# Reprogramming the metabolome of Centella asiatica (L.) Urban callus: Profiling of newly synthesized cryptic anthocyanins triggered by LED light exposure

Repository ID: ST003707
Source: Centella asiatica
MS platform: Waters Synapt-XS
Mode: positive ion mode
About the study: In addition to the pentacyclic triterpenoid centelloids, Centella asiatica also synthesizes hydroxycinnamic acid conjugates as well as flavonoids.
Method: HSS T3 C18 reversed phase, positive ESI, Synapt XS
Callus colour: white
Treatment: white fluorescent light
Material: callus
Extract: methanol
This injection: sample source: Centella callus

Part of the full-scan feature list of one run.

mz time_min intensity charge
358.136 6.54 2.5e2 -
379.112 6.54 2.1e2 -
354.317 6.55 2.0e2 -
281.133 6.55 3.3e2 -
344.213 6.55 2.5e2 -
543.271 6.55 2.4e2 -
281.128 6.55 3.2e2 -
171.163 6.55 2.2e2 -
543.265 6.55 2.2e2 -
701.276 6.56 3.0e2 -
230.089 6.56 4.7e2 -
230.140 6.56 2.4e2 -
217.125 6.57 1.9e2 -
730.217 6.57 2.8e2 -
199.118 6.58 6.0e2 -
730.230 6.58 4.6e2 1
367.088 6.58 4.0e2 -
378.123 6.58 3.4e2 -
696.287 6.58 2.7e2 1
189.054 6.58 3.1e2 -
567.286 6.58 2.1e2 -
211.127 6.58 3.7e2 -
715.259 6.58 3.3e2 1
224.149 6.58 2.7e2 -
699.293 6.58 2.0e2 -
701.273 6.59 4.4e2 -
721.239 6.59 3.1e2 -
428.209 6.59 2.2e2 -
266.138 6.59 6.1e2 -
209.572 6.59 3.1e2 -
699.272 6.59 1.9e2 -
730.245 6.60 4.6e2 -
479.144 6.60 2.5e2 -
213.058 6.60 6.2e2 -
189.058 6.60 2.3e2 -
159.043 6.60 2.0e2 -
259.143 6.60 3.7e2 -
731.229 6.60 3.3e2 -
379.118 6.60 2.7e2 -
384.218 6.61 2.0e2 -
305.141 6.61 4.2e2 -
250.087 6.61 3.5e2 -
721.224 6.61 3.5e2 1
731.242 6.61 2.6e2 -
363.151 6.61 4.1e2 -
358.134 6.61 3.4e2 -
701.264 6.63 1.9e2 -
423.205 6.64 2.4e2 -
277.145 6.64 2.2e2 -
259.135 6.64 2.0e2 -
171.164 6.64 1.9e2 -
423.215 6.64 3.7e2 1
474.217 6.65 4.8e2 -
227.158 6.65 2.7e2 -
582.241 6.65 2.5e2 1
158.975 6.65 2.5e2 -
229.175 6.66 2.3e2 -
377.120 6.66 3.7e2 -
249.078 6.66 2.3e2 -
259.131 6.66 1.9e2 -
224.146 6.67 2.9e2 -
447.210 6.67 2.6e2 -
330.196 6.68 3.5e2 -
447.199 6.68 3.2e2 -
194.136 6.68 2.1e2 -
503.190 6.68 2.0e2 -
572.184 6.69 2.2e2 1
385.249 6.69 4.1e2 -
385.256 6.69 4.8e2 -
429.177 6.69 2.6e2 -
171.166 6.70 2.8e2 -
344.209 6.71 2.0e2 -
231.191 6.71 4.2e2 -
525.253 6.71 4.5e2 -
396.130 6.71 2.9e2 1
364.172 6.71 2.6e2 -
194.134 6.71 2.1e2 -
277.143 6.72 2.1e2 -
187.141 6.73 2.1e2 -
158.017 6.74 3.1e2 -
191.010 6.74 2.9e2 -
200.006 6.76 4.6e2 -
626.225 6.76 3.5e2 -
475.149 6.76 2.1e2 1
394.166 6.76 2.0e2 -
433.163 6.77 3.5e2 -
475.154 6.77 2.9e2 1
158.017 6.78 2.9e2 -
372.126 6.79 5.5e2 -
394.199 6.79 3.0e2 -
187.142 6.80 2.0e2 -
215.156 6.80 1.9e2 -
249.084 6.80 2.1e2 -
400.218 6.81 3.8e2 -
357.185 6.82 3.1e2 -
354.316 6.82 2.6e2 -
227.108 6.82 2.0e2 -
281.134 6.82 2.4e2 -
281.139 6.83 2.5e2 -
194.133 6.83 2.3e2 -
249.084 6.83 3.4e2 -
230.091 6.83 3.2e2 -
224.148 6.83 3.0e2 -
488.215 6.84 4.4e2 1
339.159 6.84 3.9e2 -
400.213 6.84 3.0e2 -
171.164 6.84 3.0e2 -
372.131 6.84 2.3e2 -
332.154 6.84 2.2e2 -
277.140 6.84 2.0e2 -
209.572 6.84 1.9e2 -
245.119 6.84 3.6e2 -
285.123 6.84 3.0e2 -
325.120 6.84 6.4e2 -
245.116 6.85 4.2e2 -
194.138 6.85 2.0e2 -
171.127 6.86 4.4e2 -
325.125 6.86 5.8e2 -
229.136 6.86 3.6e2 -
377.223 6.86 2.8e2 -
393.129 6.86 2.6e2 -
230.156 6.86 2.2e2 -
377.231 6.86 2.7e2 -
230.162 6.86 1.9e2 -
510.239 6.87 2.3e2 -
234.157 6.87 2.0e2 -
229.139 6.88 4.0e2 -
626.234 6.88 2.3e2 -
247.188 6.89 2.0e2 -
187.144 6.89 2.4e2 -
187.139 6.90 2.2e2 -
326.171 6.90 2.0e2 -
347.156 6.90 2.6e2 -
280.118 6.90 2.0e2 -
194.135 6.91 2.1e2 -
295.193 6.91 2.0e2 -
158.975 6.91 3.2e2 -
388.157 6.92 3.6e2 -
490.262 6.92 2.2e2 -
388.162 6.92 3.1e2 -
330.195 6.92 5.8e2 -
229.169 6.92 2.1e2 -
247.164 6.93 2.8e2 -
326.128 6.93 2.0e2 -
221.101 6.94 5.9e2 -
375.160 6.95 3.7e2 -
353.172 6.95 3.1e2 -
353.176 6.95 4.0e2 -
229.179 6.95 1.9e2 -
201.141 6.96 6.4e2 -
245.169 6.96 2.6e2 -
326.125 6.97 2.5e2 -
400.133 6.97 2.7e2 -
415.101 6.98 5.5e2 -
224.149 6.98 4.2e2 -
375.165 6.98 2.3e2 -
204.176 6.99 2.4e2 -
341.119 6.99 5.8e2 1
204.181 6.99 2.1e2 -
341.115 7.00 6.6e2 -
459.291 7.00 4.3e2 -
438.202 7.00 1.9e2 -
490.238 7.00 2.0e2 -
431.187 7.01 2.9e2 -
448.238 7.01 2.5e2 -
413.173 7.02 3.6e2 -
158.017 7.02 2.5e2 -
261.167 7.02 2.4e2 -
224.149 7.02 3.4e2 -
224.146 7.03 2.6e2 -
242.173 7.03 2.1e2 -
420.159 7.04 2.3e2 -
231.191 7.04 6.6e2 -
437.189 7.04 2.8e2 -
259.131 7.05 2.6e2 -
457.119 7.05 2.5e2 -
383.127 7.05 1.9e2 -
480.215 7.05 1.9e2 -
457.112 7.06 3.2e2 -
235.129 7.06 2.3e2 -
426.236 7.07 5.2e2 -
451.123 7.08 2.2e2 -
531.206 7.08 1.9e2 -
331.129 7.10 4.5e2 -
171.165 7.10 3.2e2 -
231.072 7.10 2.3e2 -
415.139 7.10 2.3e2 1
414.141 7.10 6.5e2 -
162.069 7.11 3.3e2 -
326.125 7.11 3.1e2 -
166.063 7.11 5.0e2 -
249.084 7.11 2.3e2 -
365.113 7.11 2.3e2 -
361.139 7.11 3.1e2 -
382.230 7.11 2.3e2 -
449.146 7.11 1.9e2 -
171.128 7.12 2.1e2 -
224.146 7.12 2.5e2 -
396.186 7.13 4.6e2 -
401.142 7.13 4.1e2 -
463.175 7.13 3.0e2 -
261.153 7.13 4.1e2 -
361.146 7.13 2.6e2 -
251.161 7.14 3.4e2 -
158.973 7.14 2.4e2 -
158.015 7.14 1.9e2 -
199.105 7.15 3.0e2 -
171.166 7.15 2.3e2 -
187.143 7.16 2.5e2 -
449.180 7.16 3.6e2 -
326.125 7.16 3.3e2 -
517.201 7.17 2.6e2 -
227.161 7.17 2.3e2 -
239.170 7.18 4.6e2 -
293.185 7.18 3.0e2 -
560.270 7.18 5.2e2 1
276.157 7.19 4.2e2 -
413.181 7.19 6.7e2 -
448.182 7.19 2.4e2 -
261.152 7.19 2.2e2 -
386.144 7.20 2.7e2 -
535.155 7.20 2.1e2 -
158.977 7.21 2.5e2 -
199.198 7.21 2.0e2 -
433.206 7.21 2.0e2 -
158.973 7.21 2.3e2 -
194.135 7.22 2.5e2 -
359.132 7.22 2.3e2 -
191.010 7.23 3.1e2 -
314.098 7.23 2.6e2 -
392.153 7.23 2.2e2 -
415.097 7.23 2.0e2 -
283.192 7.23 4.8e2 -
326.121 7.23 3.1e2 -
402.142 7.23 2.0e2 -
397.107 7.24 3.1e2 -
158.017 7.25 2.7e2 -
354.315 7.25 2.1e2 -
224.148 7.26 2.9e2 -
158.017 7.26 2.7e2 -
211.127 7.26 3.9e2 -
351.199 7.26 3.4e2 -
280.119 7.26 2.1e2 -
163.055 7.26 1.9e2 -
217.174 7.26 3.9e2 -
224.151 7.26 2.8e2 -
396.185 7.26 2.8e2 -
237.145 7.26 2.4e2 -
277.140 7.27 2.6e2 -
247.187 7.28 2.0e2 -
338.161 7.28 2.0e2 1
339.196 7.28 5.4e2 1
371.301 7.29 2.0e2 -
217.121 7.29 1.9e2 -
158.975 7.29 3.2e2 -
167.134 7.30 3.5e2 -
213.141 7.30 5.9e2 -
167.131 7.30 4.4e2 -
407.180 7.31 3.4e2 1
171.162 7.31 2.2e2 -
181.067 7.31 2.0e2 -
499.189 7.31 5.2e2 -
351.200 7.31 5.4e2 -
163.054 7.31 3.1e2 -
375.155 7.31 2.1e2 -
382.233 7.32 5.9e2 -
316.214 7.32 2.8e2 -
158.110 7.32 2.0e2 -
280.123 7.32 3.0e2 -
187.143 7.33 2.6e2 -
455.156 7.34 2.7e2 -
195.082 7.34 3.0e2 -
224.150 7.34 2.8e2 -
466.191 7.35 2.6e2 -
195.079 7.35 3.1e2 -
177.071 7.35 2.4e2 -
275.118 7.35 2.2e2 -
280.121 7.36 3.5e2 -
302.181 7.36 3.0e2 -
194.136 7.36 2.3e2 -
439.139 7.36 2.3e2 1
399.128 7.36 2.0e2 -
348.107 7.36 2.2e2 -
379.077 7.37 2.2e2 -
341.122 7.38 5.5e2 -
375.127 7.38 3.1e2 -
343.127 7.38 1.9e2 -
317.131 7.38 3.1e2 -
249.085 7.38 2.2e2 -
332.133 7.38 2.0e2 -
479.204 7.38 2.0e2 -
358.191 7.39 2.5e2 -
399.123 7.39 2.3e2 -
249.082 7.40 2.9e2 -
231.071 7.41 5.7e2 -
291.132 7.41 2.1e2 -
354.314 7.42 2.3e2 -
422.234 7.42 2.0e2 -
200.006 7.43 4.7e2 -
425.173 7.44 2.7e2 1
194.136 7.44 2.4e2 -
247.187 7.44 2.3e2 -
420.222 7.44 5.7e2 -
258.592 7.44 2.4e2 -
261.147 7.45 2.1e2 -
371.298 7.45 5.5e2 -
420.226 7.45 4.5e2 -
224.147 7.45 3.4e2 -
223.119 7.45 3.0e2 -
288.088 7.46 2.8e2 -
298.203 7.46 2.2e2 -
731.253 7.47 5.3e2 -
378.131 7.47 2.0e2 -
224.150 7.47 3.7e2 -
393.095 7.47 2.6e2 -
732.241 7.47 2.3e2 1
418.149 7.47 2.0e2 -
416.196 7.47 2.0e2 -
181.067 7.47 3.0e2 -
280.125 7.47 2.8e2 -
354.319 7.48 2.6e2 -
732.254 7.48 2.0e2 -
354.315 7.49 2.2e2 -
555.230 7.49 1.9e2 -
191.014 7.50 2.1e2 -
200.007 7.50 3.7e2 -
224.148 7.50 3.1e2 -
275.102 7.50 1.9e2 -
217.174 7.51 3.6e2 -
158.017 7.51 2.1e2 -
586.205 7.52 2.0e2 -
224.150 7.52 3.7e2 -
249.082 7.52 2.3e2 -
475.236 7.52 2.3e2 -
379.157 7.53 5.9e2 1
417.116 7.53 4.2e2 1
191.010 7.53 2.7e2 -
209.149 7.53 2.7e2 -
440.214 7.53 2.3e2 -
227.157 7.53 2.6e2 -
402.146 7.54 5.1e2 -
231.070 7.54 2.7e2 -
303.180 7.55 3.7e2 -
346.139 7.55 2.8e2 -
391.118 7.55 5.3e2 -
585.339 7.55 2.6e2 -
171.165 7.56 2.9e2 -
287.081 7.56 2.3e2 -
147.058 7.57 5.0e2 -
413.108 7.57 2.9e2 -
509.224 7.58 2.5e2 -
302.090 7.58 2.0e2 -
431.246 7.58 2.7e2 -
535.170 7.58 2.4e2 -
509.215 7.58 2.0e2 1
354.319 7.58 2.9e2 -
431.253 7.58 2.8e2 -
187.143 7.59 2.6e2 -
200.004 7.59 4.3e2 -
167.133 7.59 2.0e2 -
302.235 7.60 6.2e2 1
384.187 7.60 3.4e2 1
354.314 7.60 2.0e2 -
195.131 7.60 5.5e2 -
641.217 7.60 2.8e2 -
535.154 7.60 2.4e2 -
389.132 7.60 2.4e2 -
641.187 7.60 3.5e2 -
642.201 7.60 2.2e2 -
641.196 7.61 3.2e2 -
389.140 7.61 2.4e2 -
362.225 7.61 3.8e2 -
301.146 7.61 3.2e2 -
431.259 7.61 2.9e2 -
441.280 7.61 2.9e2 1
407.134 7.62 4.2e2 1
247.188 7.62 2.0e2 -
402.179 7.63 2.7e2 -
486.119 7.63 2.0e2 -
385.147 7.63 3.4e2 1
638.202 7.63 2.6e2 -
434.171 7.63 2.1e2 -
375.157 7.63 2.1e2 -
160.058 7.64 4.0e2 -
1069.332 7.64 3.5e2 1
439.117 7.64 2.1e2 -
328.254 7.64 2.0e2 -
434.163 7.64 2.4e2 -
345.179 7.64 2.1e2 -
1069.301 7.66 5.3e2 1
450.153 7.66 4.2e2 -
376.195 7.66 2.0e2 -
378.247 7.66 2.6e2 -
1070.284 7.66 2.5e2 -
191.008 7.67 2.6e2 -
358.196 7.67 2.2e2 -
398.150 7.67 4.7e2 -
305.093 7.68 5.1e2 -
627.213 7.68 3.1e2 1
265.178 7.68 6.4e2 -
